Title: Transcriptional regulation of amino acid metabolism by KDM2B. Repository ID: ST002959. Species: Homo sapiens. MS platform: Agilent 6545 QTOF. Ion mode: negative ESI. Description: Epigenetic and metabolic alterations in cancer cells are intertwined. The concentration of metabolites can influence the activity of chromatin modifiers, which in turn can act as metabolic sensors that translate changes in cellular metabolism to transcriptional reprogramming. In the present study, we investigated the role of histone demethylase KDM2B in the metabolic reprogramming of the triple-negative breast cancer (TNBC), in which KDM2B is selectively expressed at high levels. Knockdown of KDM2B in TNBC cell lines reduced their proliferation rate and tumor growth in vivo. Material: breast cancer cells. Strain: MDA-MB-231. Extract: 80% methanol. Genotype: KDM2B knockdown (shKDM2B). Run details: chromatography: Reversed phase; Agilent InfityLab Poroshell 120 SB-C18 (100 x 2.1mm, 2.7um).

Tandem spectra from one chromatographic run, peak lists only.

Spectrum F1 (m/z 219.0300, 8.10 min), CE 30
<peaks>
• 219.027=100
• 201.016=2
• 200.019=1
• 198.982=2
• 178.993=1
• 174.023=3
• 173.025=3
• 170.986=2
• 131.012=2
• 130.015=1
• 112.984=1
• 89.003=2
• 87.005=7
• 86.008=1
</peaks>

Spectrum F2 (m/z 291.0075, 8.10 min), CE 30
<peaks>
• 261.044=7
• 227.011=8
• 218.031=8
• 207.004=33
• 202.993=6
• 186.997=100
• 166.992=19
• 145.028=7
• 131.012=22
• 130.017=38
• 129.020=9
• 78.957=6
• 71.093=14
• 52.969=6
</peaks>

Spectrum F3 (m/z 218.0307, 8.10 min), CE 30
<peaks>
• 218.031=100
• 201.016=1
• 200.019=2
• 198.998=1
• 178.993=1
• 173.025=2
• 172.027=1
• 170.988=1
• 131.012=1
• 130.015=1
• 112.985=2
• 87.005=7
• 86.009=3
• 83.049=1
</peaks>

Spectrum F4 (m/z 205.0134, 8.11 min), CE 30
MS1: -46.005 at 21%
<peaks>
• 205.013=2
• 175.019=5
• 174.024=2
• 164.996=7
• 164.071=2
• 161.022=3
• 159.008=100
• 158.011=41
• 149.024=1
• 144.989=1
• 131.012=23
• 130.017=12
• 120.990=2
• 116.995=2
</peaks>

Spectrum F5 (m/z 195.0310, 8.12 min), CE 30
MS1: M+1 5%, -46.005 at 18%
<peaks>
• 175.000=16
• 160.841=35
• 154.992=18
• 130.991=100
• 89.003=18
• 61.009=7
• 58.070=5
</peaks>

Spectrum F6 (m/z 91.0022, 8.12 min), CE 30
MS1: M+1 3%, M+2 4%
<peaks>
• 71.104=100
• 62.110=44
• 59.675=41
</peaks>

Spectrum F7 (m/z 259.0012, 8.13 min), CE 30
<peaks>
• 242.035=11
• 238.992=6
• 217.033=18
• 216.038=27
• 195.003=26
• 174.997=57
• 154.991=47
• 131.012=6
• 130.017=68
• 129.020=100
• 128.023=15
• 87.007=5
• 74.051=5
• 72.929=5
</peaks>

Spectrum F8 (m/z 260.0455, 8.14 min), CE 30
<peaks>
• 260.047=9
• 243.030=13
• 242.035=8
• 218.031=11
• 217.033=26
• 216.038=10
• 195.004=2
• 174.997=8
• 154.991=6
• 131.012=28
• 130.017=100
• 129.020=65
• 128.023=4
• 94.994=2
</peaks>

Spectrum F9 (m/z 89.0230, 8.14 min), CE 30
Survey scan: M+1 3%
<peaks>
• 89.023=100
• 87.181=3
• 78.399=4
• 73.580=3
• 59.012=6
</peaks>

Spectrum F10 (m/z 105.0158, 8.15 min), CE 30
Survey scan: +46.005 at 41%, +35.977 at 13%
<peaks>
• 97.723=43
• 85.707=41
• 76.761=49
• 71.843=56
• 70.711=100
• 57.303=45
</peaks>

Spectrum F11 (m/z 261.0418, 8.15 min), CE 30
<peaks>
• 261.044=9
• 244.029=8
• 243.031=9
• 242.035=2
• 219.027=3
• 218.031=25
• 217.036=16
• 216.039=3
• 131.012=64
• 130.017=100
• 129.020=23
</peaks>

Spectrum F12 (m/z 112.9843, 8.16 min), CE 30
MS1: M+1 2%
<peaks>
• 112.984=4
• 71.847=2
• 68.994=100
</peaks>

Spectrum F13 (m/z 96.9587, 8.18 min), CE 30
<peaks>
• 96.958=100
• 79.956=4
• 78.957=63
• 71.684=1
</peaks>

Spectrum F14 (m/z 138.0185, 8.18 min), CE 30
<peaks>
• 138.019=100
• 114.280=9
• 108.021=18
• 104.591=11
• 90.152=8
• 72.924=10
</peaks>

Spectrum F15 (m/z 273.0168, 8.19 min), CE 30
<peaks>
• 270.123=9
• 255.126=21
• 213.114=11
• 212.999=14
• 208.985=23
• 192.990=14
• 189.014=21
• 169.008=100
• 142.991=11
• 129.020=15
• 87.007=14
• 59.012=25
</peaks>

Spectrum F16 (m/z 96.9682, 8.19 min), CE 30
<peaks>
• 79.956=8
• 78.957=100
• 69.675=6
</peaks>

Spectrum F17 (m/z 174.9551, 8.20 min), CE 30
<peaks>
• 174.956=10
• 160.976=4
• 154.992=4
• 146.961=100
• 145.010=2
• 130.965=1
• 118.965=9
• 112.084=3
• 111.005=1
• 101.004=2
</peaks>

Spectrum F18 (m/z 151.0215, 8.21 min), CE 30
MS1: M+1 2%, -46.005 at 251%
<peaks>
• 130.992=19
• 106.957=10
• 105.016=100
• 104.020=16
• 61.012=8
• 50.906=8
</peaks>

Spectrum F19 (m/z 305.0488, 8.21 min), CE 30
<peaks>
• 288.034=40
• 287.039=47
• 286.041=10
• 262.039=15
• 261.044=8
• 243.031=8
• 220.983=12
• 181.006=13
• 175.019=50
• 174.024=100
• 173.027=41
• 154.992=8
• 131.012=8
• 130.017=14
</peaks>

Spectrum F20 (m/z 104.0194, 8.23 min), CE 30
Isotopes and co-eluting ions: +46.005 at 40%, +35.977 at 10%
<peaks>
• 97.723=51
• 89.265=44
• 77.662=44
• 71.250=100
• 67.933=39
• 60.688=46
• 57.779=44
</peaks>

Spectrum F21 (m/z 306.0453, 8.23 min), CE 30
<peaks>
• 289.033=18
• 288.034=72
• 287.040=20
• 263.035=7
• 262.039=17
• 261.044=5
• 244.026=11
• 182.986=5
• 175.019=90
• 174.024=100
• 173.027=8
• 143.045=5
• 131.012=17
• 130.017=14
</peaks>

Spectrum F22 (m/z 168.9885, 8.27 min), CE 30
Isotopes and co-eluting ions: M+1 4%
<peaks>
• 168.989=100
• 149.000=6
• 128.995=5
• 77.072=5
</peaks>

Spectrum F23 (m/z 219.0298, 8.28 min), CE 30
<peaks>
• 219.027=100
• 201.016=2
• 198.982=2
• 190.019=1
• 174.024=4
• 173.025=2
• 170.986=1
• 131.012=2
• 130.015=1
• 117.128=1
• 112.985=1
• 89.003=1
• 87.005=7
• 86.008=1
</peaks>

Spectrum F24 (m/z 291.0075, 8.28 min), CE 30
<peaks>
• 262.039=9
• 230.988=7
• 227.011=12
• 218.031=6
• 210.982=11
• 207.004=30
• 186.997=100
• 166.992=22
• 145.028=12
• 131.012=23
• 130.017=24
• 129.020=8
• 86.907=6
• 80.934=6
</peaks>

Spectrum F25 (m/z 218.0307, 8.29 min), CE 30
<peaks>
• 218.031=100
• 201.016=1
• 200.256=1
• 200.019=2
• 198.982=1
• 173.025=2
• 172.027=1
• 132.989=1
• 131.012=1
• 130.015=1
• 112.984=1
• 87.005=5
• 86.009=3
</peaks>

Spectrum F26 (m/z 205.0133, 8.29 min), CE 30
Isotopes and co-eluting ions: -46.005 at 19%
<peaks>
• 205.013=2
• 185.005=1
• 175.019=4
• 174.024=2
• 164.996=4
• 161.024=2
• 159.008=100
• 158.011=32
• 131.012=25
• 130.017=12
• 120.990=2
</peaks>

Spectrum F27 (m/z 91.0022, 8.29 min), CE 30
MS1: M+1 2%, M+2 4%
<peaks>
• 81.627=50
• 78.636=48
• 72.498=100
• 61.453=49
</peaks>

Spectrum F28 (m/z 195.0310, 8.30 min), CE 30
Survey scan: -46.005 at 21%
<peaks>
• 181.002=57
• 175.000=20
• 160.842=29
• 154.992=20
• 148.982=8
• 142.042=6
• 130.991=100
• 125.063=5
• 89.003=13
• 61.009=6
</peaks>

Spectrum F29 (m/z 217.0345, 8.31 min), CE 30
<peaks>
• 217.033=100
• 200.019=3
• 199.025=2
• 197.003=2
• 176.997=1
• 152.996=3
• 144.031=1
• 133.009=1
• 131.012=1
• 113.003=1
• 111.007=1
• 87.005=6
• 86.009=9
• 68.001=1
</peaks>

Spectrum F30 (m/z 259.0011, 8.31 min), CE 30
<peaks>
• 242.035=14
• 241.038=7
• 217.036=15
• 216.039=33
• 198.980=8
• 195.004=24
• 174.997=78
• 154.991=43
• 146.937=8
• 143.071=8
• 131.012=11
• 130.017=74
• 129.020=100
• 128.023=14
</peaks>

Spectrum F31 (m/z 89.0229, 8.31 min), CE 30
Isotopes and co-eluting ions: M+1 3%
<peaks>
• 89.023=100
• 84.629=4
• 80.250=4
• 70.717=13
• 52.200=3
</peaks>

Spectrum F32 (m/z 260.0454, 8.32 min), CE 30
<peaks>
• 260.046=8
• 243.031=11
• 242.035=6
• 218.031=13
• 217.036=28
• 216.038=8
• 195.004=2
• 174.997=6
• 154.991=6
• 131.012=24
• 130.016=100
• 129.020=59
• 128.023=5
• 87.007=2
</peaks>

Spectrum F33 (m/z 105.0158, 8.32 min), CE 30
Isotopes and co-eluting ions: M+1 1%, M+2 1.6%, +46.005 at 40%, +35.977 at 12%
<peaks>
• 79.347=63
• 72.050=100
• 60.740=72
• 57.493=82
• 55.464=61
</peaks>

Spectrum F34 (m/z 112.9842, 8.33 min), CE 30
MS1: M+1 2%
<peaks>
• 112.984=6
• 71.830=1
• 70.711=2
• 68.994=100
• 66.097=1
• 54.536=1
</peaks>

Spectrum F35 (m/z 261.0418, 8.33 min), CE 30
<peaks>
• 261.043=9
• 244.029=9
• 243.031=10
• 242.035=2
• 219.027=4
• 218.031=26
• 217.033=16
• 216.039=2
• 131.012=64
• 130.017=100
• 129.020=26
</peaks>

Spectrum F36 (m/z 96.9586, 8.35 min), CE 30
<peaks>
• 96.958=100
• 79.956=4
• 78.957=64
• 71.041=2
</peaks>

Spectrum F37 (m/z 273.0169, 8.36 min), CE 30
<peaks>
• 255.126=32
• 232.986=24
• 214.994=16
• 213.079=23
• 211.133=14
• 208.985=11
• 189.014=20
• 169.007=100
• 149.001=10
• 130.015=17
• 129.020=12
• 92.994=18
• 87.007=12
• 59.012=39
</peaks>

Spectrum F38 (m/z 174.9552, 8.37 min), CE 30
<peaks>
• 174.956=12
• 166.143=1
• 160.976=4
• 154.991=7
• 146.961=100
• 118.965=10
• 112.084=6
• 111.005=1
• 101.004=2
</peaks>

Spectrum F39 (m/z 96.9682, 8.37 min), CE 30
<peaks>
• 79.956=10
• 78.957=100
• 77.048=1
• 62.070=1
</peaks>

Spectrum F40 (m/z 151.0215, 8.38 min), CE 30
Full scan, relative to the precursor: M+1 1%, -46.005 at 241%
<peaks>
• 130.992=25
• 122.951=8
• 105.016=100
• 104.020=24
• 51.968=9
</peaks>

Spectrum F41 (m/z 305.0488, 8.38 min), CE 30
<peaks>
• 288.034=49
• 287.040=47
• 286.041=12
• 262.039=18
• 261.044=12
• 244.026=11
• 243.031=7
• 220.983=16
• 181.008=16
• 175.019=48
• 174.022=100
• 173.027=36
• 131.012=9
• 130.017=18
</peaks>

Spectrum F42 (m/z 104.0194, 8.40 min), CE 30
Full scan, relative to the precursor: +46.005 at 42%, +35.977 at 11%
<peaks>
• 97.375=50
• 81.985=52
• 72.078=100
• 70.404=50
• 66.707=44
• 62.001=42
• 60.215=52
• 59.480=44
• 50.469=54
</peaks>

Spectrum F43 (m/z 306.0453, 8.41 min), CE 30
<peaks>
• 289.031=21
• 288.033=58
• 287.040=20
• 263.035=8
• 262.039=17
• 245.023=8
• 244.029=15
• 220.983=7
• 218.031=5
• 175.019=100
• 174.024=75
• 173.027=12
• 131.013=19
• 130.015=15
</peaks>

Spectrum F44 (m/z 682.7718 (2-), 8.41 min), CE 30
<peaks>
• 685.283=17
• 684.275=71
• 569.243=46
• 552.218=17
• 483.166=27
• 455.206=97
• 255.110=100
• 227.050=31
• 179.081=50
• 158.092=19
• 131.045=47
• 114.018=41
• 113.034=30
• 96.007=66
</peaks>

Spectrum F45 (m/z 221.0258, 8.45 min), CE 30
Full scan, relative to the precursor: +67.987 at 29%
<peaks>
• 221.027=32
• 200.997=11
• 185.874=30
• 180.992=11
• 177.055=17
• 175.019=100
• 174.024=33
• 160.986=11
• 154.992=24
• 131.012=15
• 113.001=17
• 103.919=11
• 92.995=11
• 89.004=24
</peaks>

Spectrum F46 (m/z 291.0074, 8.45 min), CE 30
<peaks>
• 244.029=6
• 230.988=8
• 227.011=9
• 218.031=11
• 217.036=6
• 207.004=48
• 186.997=100
• 166.992=23
• 145.028=7
• 131.012=29
• 130.017=16
• 51.973=5
</peaks>

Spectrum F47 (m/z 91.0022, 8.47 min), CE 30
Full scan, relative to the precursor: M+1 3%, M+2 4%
<peaks>
• 88.445=86
• 84.007=69
• 80.972=71
• 80.702=71
• 72.497=100
• 53.483=66
• 52.125=72
</peaks>

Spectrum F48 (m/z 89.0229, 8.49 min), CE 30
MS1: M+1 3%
<peaks>
• 89.023=100
• 70.724=11
• 60.992=7
</peaks>

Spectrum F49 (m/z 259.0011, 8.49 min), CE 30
<peaks>
• 242.035=12
• 241.038=6
• 238.996=8
• 217.033=19
• 216.039=34
• 198.982=9
• 195.004=23
• 174.997=81
• 154.992=49
• 131.012=8
• 130.015=82
• 129.020=100
• 128.023=19
• 59.012=8
</peaks>

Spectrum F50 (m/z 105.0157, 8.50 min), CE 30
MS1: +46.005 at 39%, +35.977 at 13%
<peaks>
• 73.057=28
• 70.718=100
• 68.471=31
• 58.442=27
• 57.456=26
• 55.230=30
</peaks>

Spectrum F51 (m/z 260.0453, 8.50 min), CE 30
<peaks>
• 260.047=7
• 243.030=12
• 242.034=7
• 218.030=9
• 217.033=28
• 216.039=9
• 174.997=7
• 154.991=7
• 146.986=1
• 131.012=27
• 130.017=100
• 129.020=56
• 128.023=5
• 94.994=2
</peaks>

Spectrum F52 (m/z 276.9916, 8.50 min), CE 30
<peaks>
• 258.045=4
• 233.042=18
• 232.047=13
• 216.168=3
• 212.996=9
• 192.990=100
• 147.008=6
• 146.011=10
• 145.028=35
• 144.031=10
• 131.012=92
• 130.017=27
• 128.996=4
</peaks>

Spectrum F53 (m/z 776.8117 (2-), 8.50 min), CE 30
<peaks>
• 872.347=25
• 828.335=45
• 798.312=38
• 569.244=43
• 483.166=28
• 455.208=67
• 372.120=23
• 342.107=21
• 255.109=100
• 228.063=44
• 227.050=45
• 211.034=20
• 179.081=28
• 158.092=21
</peaks>

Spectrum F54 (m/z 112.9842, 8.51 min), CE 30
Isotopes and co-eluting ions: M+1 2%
<peaks>
• 112.985=5
• 100.196=2
• 75.402=1
• 70.710=5
• 68.994=100
• 62.042=1
• 51.125=1
</peaks>

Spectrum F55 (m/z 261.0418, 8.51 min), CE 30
<peaks>
• 261.043=11
• 244.029=8
• 243.031=11
• 242.035=2
• 219.026=3
• 218.031=27
• 217.033=17
• 216.039=2
• 131.012=64
• 130.017=100
• 129.020=27
• 128.023=1
</peaks>

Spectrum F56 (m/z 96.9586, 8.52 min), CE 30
<peaks>
• 96.958=100
• 79.956=6
• 78.957=62
• 72.047=1
</peaks>

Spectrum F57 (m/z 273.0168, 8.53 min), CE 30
<peaks>
• 255.122=24
• 232.982=21
• 213.076=19
• 211.133=13
• 208.985=12
• 192.990=18
• 189.014=25
• 169.008=100
• 149.001=17
• 130.015=18
• 129.020=11
• 92.995=11
• 87.007=12
• 59.012=17
</peaks>

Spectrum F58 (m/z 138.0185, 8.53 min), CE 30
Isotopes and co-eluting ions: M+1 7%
<peaks>
• 138.019=100
• 125.677=19
• 108.021=40
• 74.357=17
• 72.926=22
• 61.254=20
• 60.606=17
• 55.607=21
</peaks>

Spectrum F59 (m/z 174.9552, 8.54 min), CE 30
<peaks>
• 174.955=13
• 160.975=6
• 154.991=6
• 147.963=1
• 146.959=100
• 130.094=1
• 118.965=10
• 112.084=5
• 111.005=1
• 102.970=1
• 101.004=3
• 73.032=1
</peaks>

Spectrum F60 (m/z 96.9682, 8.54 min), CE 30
<peaks>
• 80.087=1
• 79.956=10
• 78.957=100
• 72.929=1
</peaks>

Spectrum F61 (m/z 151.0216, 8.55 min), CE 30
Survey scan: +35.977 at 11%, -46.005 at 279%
<peaks>
• 130.992=36
• 122.951=9
• 105.016=100
• 104.020=12
• 72.107=12
• 62.024=9
</peaks>

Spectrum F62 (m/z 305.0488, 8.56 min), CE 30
<peaks>
• 288.033=47
• 287.040=59
• 286.041=13
• 262.039=12
• 261.040=10
• 244.026=12
• 243.031=11
• 220.983=15
• 181.008=20
• 175.019=44
• 174.024=100
• 173.027=42
• 131.012=10
• 130.016=18
</peaks>

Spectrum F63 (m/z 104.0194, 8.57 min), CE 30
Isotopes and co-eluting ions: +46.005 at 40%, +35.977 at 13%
<peaks>
• 72.079=100
• 71.908=60
• 55.761=66
• 53.322=61
</peaks>

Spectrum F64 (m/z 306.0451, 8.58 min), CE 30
<peaks>
• 289.033=24
• 288.034=66
• 287.040=28
• 262.037=21
• 244.026=11
• 243.031=6
• 220.983=7
• 218.031=5
• 181.008=8
• 175.019=100
• 174.024=98
• 173.026=17
• 131.012=26
• 130.017=16
</peaks>

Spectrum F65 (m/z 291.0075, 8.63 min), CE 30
<peaks>
• 261.040=4
• 230.988=5
• 227.011=9
• 222.943=5
• 218.031=9
• 217.036=5
• 210.982=8
• 207.005=41
• 186.997=100
• 180.988=4
• 166.992=13
• 145.028=6
• 131.012=20
• 130.017=22
</peaks>

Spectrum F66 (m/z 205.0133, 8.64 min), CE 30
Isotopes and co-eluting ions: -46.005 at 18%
<peaks>
• 185.002=1
• 175.019=5
• 174.024=2
• 164.996=7
• 161.022=2
• 160.012=1
• 159.008=100
• 158.011=40
• 149.022=2
• 144.990=2
• 131.012=25
• 130.017=14
• 120.990=2
• 116.995=1
</peaks>

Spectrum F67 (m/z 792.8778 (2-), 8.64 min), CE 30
<peaks>
• 808.441=14
• 760.297=9
• 759.302=35
• 730.293=14
• 729.284=45
• 588.231=9
• 575.256=8
• 566.331=24
• 565.323=100
• 558.224=15
• 523.303=17
• 478.228=8
• 319.187=12
• 224.103=11
</peaks>

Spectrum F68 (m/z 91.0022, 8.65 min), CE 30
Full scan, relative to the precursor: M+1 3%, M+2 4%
<peaks>
• 62.302=95
• 51.424=100
</peaks>

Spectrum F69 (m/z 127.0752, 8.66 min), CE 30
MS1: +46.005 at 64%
<peaks>
• 127.075=100
• 116.776=66
• 112.860=65
• 99.170=61
• 60.540=70
• 52.399=60
</peaks>

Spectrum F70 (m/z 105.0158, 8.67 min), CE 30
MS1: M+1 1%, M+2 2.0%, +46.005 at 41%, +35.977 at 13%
<peaks>
• 77.348=60
• 72.576=100
• 64.971=77
• 53.574=63
• 52.250=63
• 51.823=69
</peaks>

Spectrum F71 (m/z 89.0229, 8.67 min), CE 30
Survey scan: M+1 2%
<peaks>
• 89.023=100
• 80.802=4
• 70.725=16
• 65.871=5
• 65.676=4
• 59.012=6
• 51.381=4
• 50.478=4
</peaks>

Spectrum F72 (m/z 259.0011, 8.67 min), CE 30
<peaks>
• 242.035=15
• 217.033=14
• 216.039=31
• 198.982=11
• 195.005=23
• 174.997=74
• 154.992=39
• 146.937=5
• 145.919=4
• 131.012=7
• 130.015=77
• 129.020=100
• 128.024=23
</peaks>

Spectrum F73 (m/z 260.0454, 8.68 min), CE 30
<peaks>
• 260.046=8
• 243.030=13
• 242.036=6
• 218.031=10
• 217.035=27
• 216.039=8
• 174.997=7
• 154.992=7
• 131.012=30
• 130.017=100
• 129.020=61
• 128.023=6
• 106.914=1
• 94.994=1
</peaks>

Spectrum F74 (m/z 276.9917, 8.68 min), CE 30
<peaks>
• 259.043=5
• 245.027=3
• 233.043=15
• 232.047=8
• 217.997=2
• 212.999=5
• 193.993=4
• 192.990=100
• 180.888=3
• 146.011=9
• 145.028=32
• 144.031=9
• 131.012=68
• 130.017=24
</peaks>

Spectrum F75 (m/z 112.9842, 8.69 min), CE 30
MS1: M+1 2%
<peaks>
• 112.985=5
• 97.716=2
• 93.589=2
• 80.831=1
• 70.708=3
• 68.994=100
• 68.035=2
• 56.208=1
</peaks>

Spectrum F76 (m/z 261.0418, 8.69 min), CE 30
<peaks>
• 261.043=9
• 244.029=9
• 243.031=9
• 242.035=2
• 220.983=1
• 219.027=4
• 218.031=25
• 217.036=17
• 216.039=3
• 154.991=1
• 131.012=60
• 130.017=100
• 129.020=27
• 128.023=1
</peaks>

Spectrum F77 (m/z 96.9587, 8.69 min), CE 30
<peaks>
• 96.958=100
• 79.956=5
• 78.957=61
• 72.291=1
</peaks>

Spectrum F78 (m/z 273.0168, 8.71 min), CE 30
<peaks>
• 232.982=20
• 213.079=14
• 208.985=19
• 189.014=37
• 169.008=100
• 159.873=10
• 153.812=9
• 143.035=11
• 131.889=9
• 129.018=14
• 113.059=8
• 70.917=21
• 59.012=31
</peaks>

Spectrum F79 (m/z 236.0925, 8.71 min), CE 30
<peaks>
• 236.093=49
• 219.027=4
• 218.031=4
• 197.003=3
• 194.986=3
• 177.015=2
• 173.003=3
• 164.071=6
• 152.996=6
• 147.044=12
• 133.027=3
• 103.000=12
• 88.039=100
• 71.012=2
</peaks>

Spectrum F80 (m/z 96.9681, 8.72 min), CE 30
<peaks>
• 79.956=8
• 78.957=100
</peaks>

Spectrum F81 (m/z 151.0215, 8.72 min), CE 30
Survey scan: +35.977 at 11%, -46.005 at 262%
<peaks>
• 130.992=20
• 122.950=7
• 105.016=100
• 104.020=15
• 68.092=6
• 61.973=6
</peaks>

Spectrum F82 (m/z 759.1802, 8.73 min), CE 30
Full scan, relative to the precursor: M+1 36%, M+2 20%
<peaks>
• 376.135=22
• 342.150=30
• 306.079=30
• 304.063=60
• 298.155=16
• 272.087=100
• 254.077=40
• 229.135=42
• 224.103=44
• 210.089=14
• 160.006=16
• 143.045=51
• 128.034=50
• 86.024=26
</peaks>

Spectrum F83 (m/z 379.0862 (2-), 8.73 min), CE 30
<peaks>
• 342.239=43
• 304.062=69
• 272.087=100
• 254.077=29
• 229.135=80
• 224.103=21
• 210.089=29
• 197.056=21
• 180.113=36
• 179.047=23
• 175.017=31
• 143.045=62
• 128.034=54
• 86.024=23
</peaks>

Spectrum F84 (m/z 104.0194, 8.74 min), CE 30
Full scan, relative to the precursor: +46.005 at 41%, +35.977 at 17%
<peaks>
• 80.754=29
• 70.424=100
• 69.481=29
• 56.097=35
</peaks>

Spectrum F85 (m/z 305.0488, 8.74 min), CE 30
<peaks>
• 288.033=32
• 287.039=44
• 286.041=12
• 262.039=15
• 261.044=12
• 244.029=10
• 243.031=12
• 220.983=13
• 181.008=13
• 175.019=42
• 174.024=100
• 173.027=36
• 131.012=12
• 130.017=15
</peaks>

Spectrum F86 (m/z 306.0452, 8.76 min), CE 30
<peaks>
• 289.033=24
• 288.033=76
• 287.038=23
• 263.035=12
• 262.039=19
• 245.023=9
• 244.026=18
• 218.031=6
• 181.008=7
• 175.019=100
• 174.024=96
• 173.027=15
• 131.012=23
• 130.015=13
</peaks>

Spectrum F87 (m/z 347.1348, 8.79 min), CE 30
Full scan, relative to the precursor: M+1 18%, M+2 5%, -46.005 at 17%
<peaks>
• 347.138=13
• 341.855=3
• 287.146=3
• 261.789=2
• 242.988=3
• 219.088=53
• 199.177=3
• 146.053=6
• 145.050=100
• 143.830=2
• 127.039=17
• 102.017=2
• 101.059=7
• 83.049=38
</peaks>

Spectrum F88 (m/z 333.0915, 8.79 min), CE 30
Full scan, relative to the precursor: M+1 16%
<peaks>
• 315.027=5
• 314.032=4
• 289.033=5
• 288.034=5
• 256.118=8
• 255.114=100
• 229.135=2
• 229.010=3
• 211.124=6
• 209.002=5
• 188.997=2
• 171.058=6
• 149.034=6
• 137.070=4
</peaks>

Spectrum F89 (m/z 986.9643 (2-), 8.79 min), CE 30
<peaks>
• 826.369=81
• 825.875=81
• 821.415=58
• 811.376=48
• 810.864=59
• 749.355=35
• 748.856=43
• 734.354=43
• 733.844=77
• 725.840=37
• 725.343=42
• 259.142=40
• 241.130=100
• 224.104=66
</peaks>

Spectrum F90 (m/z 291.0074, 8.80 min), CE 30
<peaks>
• 262.039=9
• 244.029=8
• 227.011=5
• 218.031=8
• 210.982=9
• 207.004=42
• 188.003=7
• 186.997=100
• 166.992=16
• 145.028=8
• 131.012=18
• 130.016=22
• 78.958=6
• 71.063=12
</peaks>

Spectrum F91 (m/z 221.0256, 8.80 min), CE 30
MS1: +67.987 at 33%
<peaks>
• 221.027=45
• 205.133=7
• 185.874=22
• 180.992=17
• 176.018=8
• 175.019=100
• 174.022=31
• 157.008=8
• 154.992=14
• 152.998=8
• 137.000=13
• 131.012=14
• 113.001=11
• 89.003=21
</peaks>
